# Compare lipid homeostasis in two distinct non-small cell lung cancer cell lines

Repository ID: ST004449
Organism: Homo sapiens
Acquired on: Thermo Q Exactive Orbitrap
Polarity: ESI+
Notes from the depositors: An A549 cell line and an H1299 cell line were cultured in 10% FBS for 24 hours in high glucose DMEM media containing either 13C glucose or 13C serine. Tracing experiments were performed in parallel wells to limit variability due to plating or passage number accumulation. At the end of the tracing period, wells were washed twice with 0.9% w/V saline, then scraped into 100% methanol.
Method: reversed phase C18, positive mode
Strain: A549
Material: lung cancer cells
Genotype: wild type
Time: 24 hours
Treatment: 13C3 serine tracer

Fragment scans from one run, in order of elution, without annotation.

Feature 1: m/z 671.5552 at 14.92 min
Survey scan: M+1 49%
S (> 50 %): 671.5550. M (15–50 %): 635.8829,484.7269,440.4174,356.0214,173.0096,169.0341,73.1044.

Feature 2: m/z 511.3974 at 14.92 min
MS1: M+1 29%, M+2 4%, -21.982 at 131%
S (> 50 %): 385.8515,188.8559,179.0665,177.9715.

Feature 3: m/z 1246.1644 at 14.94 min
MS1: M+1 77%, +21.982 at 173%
S (> 50 %): 645.6281,381.3830. M (15–50 %): 364.3558,100.1117. W (≤ 15 %): 1141.6542,1094.4181,970.4079,919.5714,868.7836,725.1968,396.1952,315.7645,157.0235.

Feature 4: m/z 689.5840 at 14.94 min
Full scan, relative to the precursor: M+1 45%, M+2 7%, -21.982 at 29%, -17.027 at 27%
S (> 50 %): 689.5791. M (15–50 %): 573.0248,441.8973,309.0588.

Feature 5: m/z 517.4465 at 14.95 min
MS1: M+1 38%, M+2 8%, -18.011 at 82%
S (> 50 %): 336.0533,312.8904,311.2592.

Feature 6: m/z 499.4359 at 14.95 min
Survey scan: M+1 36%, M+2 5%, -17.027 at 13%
S (> 50 %): 171.0135. M (15–50 %): 155.0186,153.0028. W (≤ 15 %): 475.4006,391.3052,239.1118,223.1174,221.1023,137.0080.

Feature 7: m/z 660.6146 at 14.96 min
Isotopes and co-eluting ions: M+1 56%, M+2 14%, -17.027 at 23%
S (> 50 %): 171.0135. M (15–50 %): 643.5835,391.3029,155.0187,153.0024. W (≤ 15 %): 635.1322,584.5590,397.7190,152.9920,128.9237,126.0234,91.9979,66.0630,65.0032.

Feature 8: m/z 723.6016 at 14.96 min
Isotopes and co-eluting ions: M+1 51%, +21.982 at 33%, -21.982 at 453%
S (> 50 %): 723.5957. W (≤ 15 %): 271.7552,105.9619,80.9476,57.9221,56.9259.

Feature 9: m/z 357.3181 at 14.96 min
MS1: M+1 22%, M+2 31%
S (> 50 %): 95.0157. W (≤ 15 %): 209.0775,164.1138,137.0586,131.0882,117.0725,117.0643,105.0362,93.0362,79.0211,77.0050,75.0258,61.0104,50.9380.

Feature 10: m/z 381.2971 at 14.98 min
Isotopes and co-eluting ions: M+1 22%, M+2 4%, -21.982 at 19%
S (> 50 %): 381.2944. M (15–50 %): 214.9854,155.0743. W (≤ 15 %): 62.0398,62.0157,62.0124.

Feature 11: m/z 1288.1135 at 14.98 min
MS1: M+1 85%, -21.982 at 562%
S (> 50 %): 1288.1082,705.5853. M (15–50 %): 987.8380. W (≤ 15 %): 806.6353,350.4153,139.0957,125.0990,93.0250.

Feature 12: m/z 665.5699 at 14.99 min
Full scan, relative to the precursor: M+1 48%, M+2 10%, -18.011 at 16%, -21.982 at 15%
S (> 50 %): 647.6429,383.3989,381.3826,100.1120. M (15–50 %): 665.5634,622.4138,386.4283,261.9427,207.1895,202.8314,67.9340.

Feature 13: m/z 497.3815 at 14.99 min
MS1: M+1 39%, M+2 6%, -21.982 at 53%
S (> 50 %): 497.3792,91.9919. M (15–50 %): 251.9691,250.9276,77.9904.

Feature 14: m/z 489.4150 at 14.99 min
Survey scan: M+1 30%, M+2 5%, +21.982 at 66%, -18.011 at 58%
S (> 50 %): 489.4189,432.5209,421.1163,346.0488,322.2714,153.0393,136.8853,102.9264,100.0937.

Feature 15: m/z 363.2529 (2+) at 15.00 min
S (> 50 %): 149.0231,57.0700. W (≤ 15 %): 104.9919,99.1168,91.9976.

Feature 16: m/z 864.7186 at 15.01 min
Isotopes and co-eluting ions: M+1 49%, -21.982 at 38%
S (> 50 %): 864.7141. M (15–50 %): 530.8232,91.9978. W (≤ 15 %): 469.3165,361.1019,104.1429,99.9874,78.9486.

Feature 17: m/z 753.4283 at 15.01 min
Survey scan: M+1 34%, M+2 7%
S (> 50 %): 533.0747,231.2102,160.8065,68.9586,55.9127.

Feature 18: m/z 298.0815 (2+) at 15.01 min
S (> 50 %): 300.0613. M (15–50 %): 284.0299. W (≤ 15 %): 282.0510,267.9986,91.0571.

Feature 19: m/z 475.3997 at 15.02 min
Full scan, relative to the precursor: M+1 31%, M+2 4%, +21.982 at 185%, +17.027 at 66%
S (> 50 %): 171.0137. M (15–50 %): 239.1118,175.9275,153.8074,123.0409,64.9772,51.0590.

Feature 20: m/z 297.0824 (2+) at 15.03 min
S (> 50 %): 299.0609. M (15–50 %): 283.0297. W (≤ 15 %): 281.0501,266.9981,225.0423,91.0572,73.0467.

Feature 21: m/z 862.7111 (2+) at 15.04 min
S (> 50 %): 862.7104. W (≤ 15 %): 668.0616,566.2122,337.2597,307.2939,205.2384,195.6961,102.4179,93.8926,91.9976,83.3249,81.5919,71.0855.

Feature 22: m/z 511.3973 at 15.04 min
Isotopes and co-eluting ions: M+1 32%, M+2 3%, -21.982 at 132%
S (> 50 %): 428.1335,415.7289,361.7280,314.1075,121.1376,112.1489,97.1003.

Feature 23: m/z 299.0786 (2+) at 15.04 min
S (> 50 %): 301.0586. M (15–50 %): 285.0269. W (≤ 15 %): 283.0487,268.9957,73.0468.

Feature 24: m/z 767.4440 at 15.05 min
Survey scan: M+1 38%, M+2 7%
S (> 50 %): 658.1023,556.6066,469.5055,95.0855,85.1009,57.0701. M (15–50 %): 277.8365,239.0835,114.0605,71.0503.

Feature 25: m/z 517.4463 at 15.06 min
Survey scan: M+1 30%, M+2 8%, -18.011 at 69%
S (> 50 %): 368.6583,260.1541,214.7620,197.8430,132.0331.

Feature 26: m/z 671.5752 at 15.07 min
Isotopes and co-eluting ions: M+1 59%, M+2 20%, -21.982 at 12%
S (> 50 %): 659.7815,428.3764,405.3203,270.9291,260.8029,138.0576,54.9653.

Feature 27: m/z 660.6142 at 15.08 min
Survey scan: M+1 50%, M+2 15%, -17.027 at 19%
S (> 50 %): 171.0136. M (15–50 %): 391.3039,155.0189,153.0028. W (≤ 15 %): 643.5837,407.2994,332.2982,312.2323,281.2411,264.2673,121.0706,76.9120,51.9001.

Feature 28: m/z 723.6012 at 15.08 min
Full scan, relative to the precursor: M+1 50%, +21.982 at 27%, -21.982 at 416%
S (> 50 %): 723.5978. W (≤ 15 %): 592.1731,502.9648,475.6590,352.0372,59.0524.

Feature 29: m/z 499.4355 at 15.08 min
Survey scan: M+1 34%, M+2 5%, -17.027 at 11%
S (> 50 %): 171.0136. M (15–50 %): 239.1119,155.0187,153.0033. W (≤ 15 %): 475.3968,391.3060,223.1174.

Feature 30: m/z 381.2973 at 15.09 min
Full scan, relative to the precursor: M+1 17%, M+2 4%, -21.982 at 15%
S (> 50 %): 381.2935. M (15–50 %): 225.6024,214.2562,134.3433,124.3040,103.7695,103.3429,96.6913,90.5658,63.7783,60.3658,60.0057,57.6934,53.8631.

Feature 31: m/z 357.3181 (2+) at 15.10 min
S (> 50 %): 95.0157. M (15–50 %): 77.0052. W (≤ 15 %): 246.4282,209.0788,197.0777,174.4431,173.3731,163.4780,131.0887,129.3875,123.0412,117.0723,105.0365,103.6972,93.0365,91.9911,79.6745,79.0206,61.0104.

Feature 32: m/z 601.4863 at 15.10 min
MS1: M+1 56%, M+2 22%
S (> 50 %): 229.0013. M (15–50 %): 601.4819,247.0112,214.9854,213.0055,198.9900,197.0113. W (≤ 15 %): 331.9189,297.0981,281.1038,268.0787,232.9962,230.9799,223.7966,181.9527,144.1684,143.8697,120.8599.

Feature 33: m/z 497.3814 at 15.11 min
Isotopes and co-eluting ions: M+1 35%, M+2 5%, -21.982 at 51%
S (> 50 %): 497.3791,91.9915. M (15–50 %): 445.7857,198.8970,191.0135,77.0480,56.9353.

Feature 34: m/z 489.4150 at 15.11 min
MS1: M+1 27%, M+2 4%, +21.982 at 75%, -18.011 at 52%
S (> 50 %): 489.4156,397.4043,185.0311,82.9331,53.8961.

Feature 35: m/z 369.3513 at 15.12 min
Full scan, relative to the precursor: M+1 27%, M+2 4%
S (> 50 %): 369.3485,161.1320,147.1165. M (15–50 %): 324.3252,215.1790,203.1787,175.1479,149.1323,135.1164,123.1167,121.1008,119.0852,109.1009,107.0854,95.0853,83.0854,81.0697,69.0698. W (≤ 15 %): 287.2712,259.2415,257.2257,243.2100,233.2250,229.1949,201.1631,189.1632,163.1478,137.1326,133.1008,111.1169,105.0694,97.1010,93.0697,71.0853,67.0540,57.0699.

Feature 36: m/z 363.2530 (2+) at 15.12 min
S (> 50 %): 149.0231,57.0700. W (≤ 15 %): 167.0332,104.9921,99.1167.

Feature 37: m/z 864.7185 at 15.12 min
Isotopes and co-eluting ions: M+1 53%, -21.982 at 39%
S (> 50 %): 864.7103. M (15–50 %): 725.5050. W (≤ 15 %): 190.7728,85.9677.

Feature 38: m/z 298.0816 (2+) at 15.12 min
S (> 50 %): 300.0616. W (≤ 15 %): 284.0300,282.0506,267.9987,226.0423,91.0571,73.0467.

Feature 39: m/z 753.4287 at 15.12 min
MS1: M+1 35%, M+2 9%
S (> 50 %): 695.5868,511.4850,353.8419,205.9771,53.8964.

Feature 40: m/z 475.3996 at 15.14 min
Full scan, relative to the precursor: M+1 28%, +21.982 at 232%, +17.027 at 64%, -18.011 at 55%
S (> 50 %): 171.0137. M (15–50 %): 375.0073,322.8964,123.9581,122.9223,92.0064,87.0167,64.9775.
